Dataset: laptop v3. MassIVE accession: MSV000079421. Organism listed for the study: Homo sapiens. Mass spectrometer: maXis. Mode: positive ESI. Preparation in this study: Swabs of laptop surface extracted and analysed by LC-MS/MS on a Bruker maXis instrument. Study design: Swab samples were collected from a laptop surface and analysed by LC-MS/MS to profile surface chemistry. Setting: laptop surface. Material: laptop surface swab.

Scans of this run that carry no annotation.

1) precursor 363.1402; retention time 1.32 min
strong (>30%): 110.039 116.962 123.046 147.042 151.010 157.073 162.080 171.082 181.054 199.057 200.065 213.023 214.060 228.013 289.982 299.015 347.189 361.154

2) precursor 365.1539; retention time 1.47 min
strong (>30%): 89.101 183.101 184.103 192.040 197.071 202.094 205.044 205.079 205.122 207.101 209.105 243.100 245.070 263.082 283.081 286.141 318.030 323.097

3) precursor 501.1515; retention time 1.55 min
strong (>30%): 501.157
medium (5-30%): 183.100 184.108 185.047 199.097 203.054 213.049 216.060 217.065 220.857 226.116 239.012 267.120 299.149 315.133 323.100 329.133 499.194

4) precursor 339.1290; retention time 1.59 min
strong (>30%): 183.099
medium (5-30%): 91.931 125.932 171.095 179.071 181.084 187.060 189.089 206.096 211.094 217.070 219.043 223.097 249.042 271.060 296.205 297.263 337.099

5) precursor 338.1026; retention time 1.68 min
strong (>30%): 181.084 183.100
medium (5-30%): 95.049 123.045 163.012 167.113 173.057 174.057 183.132 222.082 223.090 237.011 258.132 259.066 259.092 298.059 336.175 338.105

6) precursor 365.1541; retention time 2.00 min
strong (>30%): 137.020 151.876 167.070 171.100 179.073 180.069 181.107 188.076 205.084 206.086 209.076 220.095 228.042 237.106 243.098 289.075 363.194 363.249

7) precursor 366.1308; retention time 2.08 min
strong (>30%): 109.067 122.843 125.061 139.060 167.064 179.067 181.111 183.102 197.079 205.084 207.094 217.129 222.067 258.129 261.071 274.743 292.973 299.069

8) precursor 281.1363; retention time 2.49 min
strong (>30%): 50.066 67.921 98.052 125.001 137.027 166.064 167.073 170.061 174.096 215.067 216.013 223.096 227.091 235.053 255.087 265.138 279.113 281.132

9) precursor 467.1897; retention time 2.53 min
strong (>30%): 467.192
medium (5-30%): 139.042 151.078 155.068 177.016 195.000 223.086 241.142 251.124 252.120 255.118 260.062 267.120 281.134 283.150 301.112 305.142 323.139

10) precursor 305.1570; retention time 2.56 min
strong (>30%): 122.036 137.059
medium (5-30%): 93.044 94.042 107.053 119.051 123.042 139.060 141.073 152.061 153.069 163.943 168.060 169.064 181.065 210.075 213.083 305.153

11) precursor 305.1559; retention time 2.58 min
strong (>30%): 94.041 122.036 137.059 181.061
medium (5-30%): 89.936 107.015 107.047 115.054 141.079 151.059 152.062 183.088 196.051 197.063 198.069 213.090 241.081 257.085

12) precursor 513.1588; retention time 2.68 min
strong (>30%): 241.146 251.128 283.148 451.157 513.162
medium (5-30%): 165.093 185.047 206.052 222.889 252.129 267.081 267.117 281.136 283.115 297.078 329.088 369.109 453.130

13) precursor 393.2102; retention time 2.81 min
strong (>30%): 393.210
medium (5-30%): 45.071 123.044 145.068 148.055 149.097 150.097 151.041 161.062 172.080 180.088 189.059 189.081 193.087 207.099 209.080 239.076 347.177

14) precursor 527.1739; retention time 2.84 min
strong (>30%): 267.159 281.134 283.120 283.154 465.171 525.283 527.172
medium (5-30%): 220.073 265.101 265.139 267.122 268.162 269.135 282.147 284.157 329.083 383.132 466.164

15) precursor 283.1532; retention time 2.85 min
strong (>30%): 265.140 283.153
medium (5-30%): 91.051 95.051 100.959 105.067 119.014 123.045 166.869 169.098 170.098 171.116 178.129 203.117 235.093 266.133 273.120 281.135

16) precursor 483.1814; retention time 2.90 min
strong (>30%): 481.259 483.184
medium (5-30%): 78.945 151.041 167.079 179.080 207.111 209.080 239.126 267.120 268.161 281.136 283.154 295.156 297.112 297.135 297.172 299.148

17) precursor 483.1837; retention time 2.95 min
strong (>30%): 481.260 483.183
medium (5-30%): 113.026 165.067 221.118 222.066 225.108 237.120 238.096 239.122 253.144 265.089 265.138 267.154 282.089 283.147 297.165 335.095

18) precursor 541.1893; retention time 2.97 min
strong (>30%): 151.037 181.051 281.138 283.151 297.166 541.191
medium (5-30%): 107.046 175.038 185.040 234.087 235.092 267.156 282.130 295.156 297.132 300.146 309.171 329.085

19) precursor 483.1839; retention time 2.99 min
strong (>30%): 481.262 483.183
medium (5-30%): 137.060 181.048 194.078 213.086 239.124 253.138 265.092 267.155 297.112
weak (<5%): 171.082 241.084 254.091 279.123 283.151 285.129 312.122

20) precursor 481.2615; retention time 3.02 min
strong (>30%): 267.157 481.260
medium (5-30%): 137.060 138.062 149.061 153.070 207.103 209.117 225.110 251.122 253.140 257.129 267.096 268.164 281.135 283.150 293.136 297.122

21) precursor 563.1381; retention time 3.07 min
strong (>30%): 195.031 213.044
medium (5-30%): 123.044 181.052 231.052 249.066 249.111 267.156 280.148 281.129 282.144 309.165 321.133 321.160 323.145 365.083 369.122 387.130

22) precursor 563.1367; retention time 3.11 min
strong (>30%): 147.043 181.050 205.049 267.156 307.158 321.136 323.150 365.083 563.142
medium (5-30%): 138.020 199.062 235.075 237.112 305.134 309.127 365.134 379.174 561.247

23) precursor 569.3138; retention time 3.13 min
strong (>30%): 569.315
medium (5-30%): 149.096 181.050 205.046 265.149 267.157 283.065 283.153 293.136 307.146 311.144 311.180 323.146 323.236 325.163 325.199 339.174
weak (<5%): 341.159

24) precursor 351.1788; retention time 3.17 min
strong (>30%): 351.177
medium (5-30%): 123.045 130.978 147.045 153.095 165.060 183.059 197.130 221.069 227.139 233.109 241.029 241.051 243.099 263.102 271.070 334.178 349.161

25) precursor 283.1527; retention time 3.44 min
strong (>30%): 105.068 107.049 147.082 283.153
medium (5-30%): 55.083 95.088 103.056 106.077 110.034 131.047 132.053 133.067 137.960 142.072 145.063 145.100 151.036 161.099

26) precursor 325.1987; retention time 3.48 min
strong (>30%): 325.198
medium (5-30%): 106.079 135.086 140.042 143.084 159.115 161.093 164.052 172.124 181.056 220.134 226.071 231.143 266.133 282.135 306.211 307.154 323.185

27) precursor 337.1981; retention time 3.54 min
strong (>30%): 337.197
medium (5-30%): 102.044 125.112 143.086 145.100 149.056 151.046 159.116 166.081 179.071 183.059 184.890 189.089 205.084 206.156 247.162 297.245 335.181

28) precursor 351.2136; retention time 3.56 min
strong (>30%): 351.214
medium (5-30%): 116.038 151.071 167.071 171.092 181.061 207.131 291.218 333.202 334.204 349.191
weak (<5%): 134.061 156.038 187.073 194.026 203.095 205.124 233.072

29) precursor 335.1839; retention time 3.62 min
strong (>30%): 335.183
medium (5-30%): 97.068 133.089 140.067 153.057 164.073 167.046 170.069 171.001 175.058 183.040 207.137 213.101 218.055 235.086 317.168 318.211 333.161

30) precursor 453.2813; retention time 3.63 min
strong (>30%): 451.262 453.281
medium (5-30%): 125.057 315.123 371.219 433.250 435.265 436.269
weak (<5%): 96.086 148.108 159.118 167.048 168.076 169.020 251.130 330.126 360.905 431.259

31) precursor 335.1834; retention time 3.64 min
strong (>30%): 335.182
medium (5-30%): 71.879 87.122 115.053 123.040 129.071 137.057 151.036 155.107 167.075 186.039 221.081 223.111 237.112 238.219 239.150 272.207 333.165

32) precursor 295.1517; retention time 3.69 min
strong (>30%): 211.075 295.150
medium (5-30%): 99.043 105.030 107.049 140.065 148.078 149.095 150.109 152.066 156.073 165.052 191.937 194.151 233.099 241.085 276.196 277.144

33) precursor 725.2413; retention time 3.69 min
strong (>30%): 725.239
medium (5-30%): 107.085 161.092 175.112 229.142 241.091 283.144 351.213 359.214 367.200 377.201 379.206 381.183 387.215 395.203 395.237 407.200 409.215

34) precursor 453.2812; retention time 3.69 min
strong (>30%): 451.266 453.280
medium (5-30%): 198.066 249.145 435.274 436.277
weak (<5%): 87.064 91.056 123.045 167.109 186.095 225.108 281.180 335.139 335.179 406.124 434.264 440.387

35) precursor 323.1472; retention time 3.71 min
strong (>30%): 121.073 133.032 135.079 146.109 156.090 170.066 176.102 206.091 214.086 219.149 226.118 233.078 252.134 306.202 307.188 321.165 321.198 323.147

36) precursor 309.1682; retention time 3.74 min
strong (>30%): 309.165
medium (5-30%): 105.078 107.085 131.103 132.086 141.073 146.073 148.123 149.094 155.040 160.083 161.132 165.019 181.092 231.055 246.094 307.152 307.194

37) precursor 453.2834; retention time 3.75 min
strong (>30%): 451.263 453.282
medium (5-30%): 249.144 433.247 435.192 435.272 436.265
weak (<5%): 141.084 165.058 167.106 335.149 339.169 363.211 391.210 393.231 395.242 434.227 434.263

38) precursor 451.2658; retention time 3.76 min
strong (>30%): 451.267
medium (5-30%): 82.008 123.078 167.064 177.127 193.085 249.146 250.147 267.151 291.158 336.180 391.191 393.195 393.230 433.259 435.273 435.327 449.254

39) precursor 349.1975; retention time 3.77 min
strong (>30%): 349.198
medium (5-30%): 51.023 91.055 107.052 109.063 123.082 131.087 135.079 136.088 144.073 173.059 180.091 200.079 265.148 305.135 331.195 333.207 347.152

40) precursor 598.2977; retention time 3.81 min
strong (>30%): 184.074
medium (5-30%): 107.049 125.001 131.051 149.060 167.067 177.058 185.075 189.128 221.113 381.224 481.277 595.344 596.345
weak (<5%): 213.129 280.068 283.149 290.116

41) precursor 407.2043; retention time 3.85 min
strong (>30%): 233.117 251.125 407.198
medium (5-30%): 135.080 160.055 165.073 181.049 195.097 208.084 252.123 252.967 265.140 293.140 309.164 347.228 365.228 389.191 405.225

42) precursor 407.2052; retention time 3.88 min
strong (>30%): 251.125 252.133 407.205
medium (5-30%): 94.075 105.070 136.086 137.022 138.870 156.075 175.035 207.057 319.196 336.180 389.193 391.245 405.181 405.213 405.259

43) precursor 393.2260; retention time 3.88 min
strong (>30%): 333.168 391.206 393.223
medium (5-30%): 109.100 110.913 134.068 153.092 155.084 156.089 161.144 165.088 207.063 227.128 227.163 245.144 265.086 334.180 375.219

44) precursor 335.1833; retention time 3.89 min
strong (>30%): 335.182
medium (5-30%): 91.071 106.071 119.085 123.023 139.067 149.022 151.070 155.046 167.068 183.045 202.142 217.125 221.040 229.166 237.112 329.663 333.165

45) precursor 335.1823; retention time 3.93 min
strong (>30%): 335.182
medium (5-30%): 60.054 109.069 122.042 139.036 145.101 149.061 152.079 153.057 154.050 158.069 177.082 193.110 205.080 233.172 237.118 262.789 317.190

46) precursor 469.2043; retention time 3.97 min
strong (>30%): 467.261 469.205
medium (5-30%): 109.100 123.048 156.083 159.141 198.119 211.091 227.141 244.120 251.124 253.150 295.152 300.136 367.199 449.240 466.250 467.296

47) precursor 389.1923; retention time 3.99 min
strong (>30%): 217.079 389.192
medium (5-30%): 122.035 125.057 149.026 157.083 159.090 163.071 164.057 197.038 203.126 205.067 218.076 227.125 235.117 253.095 277.111 331.149

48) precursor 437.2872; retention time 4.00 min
strong (>30%): 435.237 435.271 437.286
medium (5-30%): 181.084 187.111 251.157 377.232 417.259 419.275 420.281
weak (<5%): 109.103 169.895 179.040 182.062 191.097 239.070 325.338 335.187

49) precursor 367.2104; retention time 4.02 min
strong (>30%): 367.207
medium (5-30%): 105.072 109.049 109.064 116.060 120.077 143.113 148.087 163.120 165.092 215.114 219.108 230.071 249.060 289.061 337.107 365.192 365.230

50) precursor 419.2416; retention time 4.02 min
strong (>30%): 419.238
medium (5-30%): 93.069 95.098 132.064 147.048 147.083 148.062 151.035 174.972 181.052 251.164 259.086 321.200 335.181 361.207 401.239 403.244 417.231

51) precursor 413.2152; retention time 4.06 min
strong (>30%): 413.213
medium (5-30%): 107.051 123.046 151.039 157.101 161.061 165.022 167.070 181.058 191.070 225.109 239.132 245.134 274.107 300.167 347.251 410.253 411.260

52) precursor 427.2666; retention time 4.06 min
strong (>30%): 427.268
medium (5-30%): 105.066 128.061 131.085 132.002 137.097 145.064 157.104 193.083 203.110 230.179 249.195 327.868 376.864 380.219 409.244 425.216 425.261

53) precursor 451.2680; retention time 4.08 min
strong (>30%): 335.181 451.266
medium (5-30%): 165.088 167.067 167.109 193.119 245.142 251.126 307.148 335.236 336.184 349.197 377.195 393.224 433.255 434.257 448.293 449.251

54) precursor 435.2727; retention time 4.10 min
strong (>30%): 435.271
medium (5-30%): 249.148 251.126 335.184 377.231 433.256
weak (<5%): 123.044 181.050 252.121 317.141 317.172 319.139 336.188 415.236 417.260 418.276 419.239 419.272

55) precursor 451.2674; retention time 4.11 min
strong (>30%): 335.182 451.266
medium (5-30%): 91.050 149.097 151.075 180.111 233.119 249.146 291.163 336.184 349.201 377.194 391.173 391.245 393.222 433.262 434.267 449.247

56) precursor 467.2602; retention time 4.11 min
strong (>30%): 251.124 465.241 465.281 467.263
medium (5-30%): 119.084 121.064 153.090 171.082 189.123 247.132 252.134 263.166 266.136 293.137 305.167 349.196 407.243 449.242

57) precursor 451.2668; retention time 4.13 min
strong (>30%): 335.181 449.251 451.265
medium (5-30%): 105.072 109.098 167.073 237.117 249.146 251.125 290.140 305.169 309.168 310.177 336.185 349.198 377.196 393.224 433.257

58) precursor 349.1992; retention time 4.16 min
strong (>30%): 349.196
medium (5-30%): 99.085 131.088 135.044 149.093 161.132 162.125 165.131 191.145 193.082 225.111 234.151 236.124 241.186 256.088 256.171 295.059 347.186

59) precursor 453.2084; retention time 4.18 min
strong (>30%): 251.128 451.268 453.211
medium (5-30%): 95.966 105.071 131.087 167.097 171.100 171.119 209.080 210.076 221.112 265.106 266.122 309.170 333.206 335.182 433.253

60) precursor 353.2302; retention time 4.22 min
strong (>30%): 351.214 353.228
medium (5-30%): 105.067 107.068 108.097 117.067 121.101 123.010 123.118 131.088 148.072 165.074 181.087 185.136 213.051 238.111 250.100 308.192
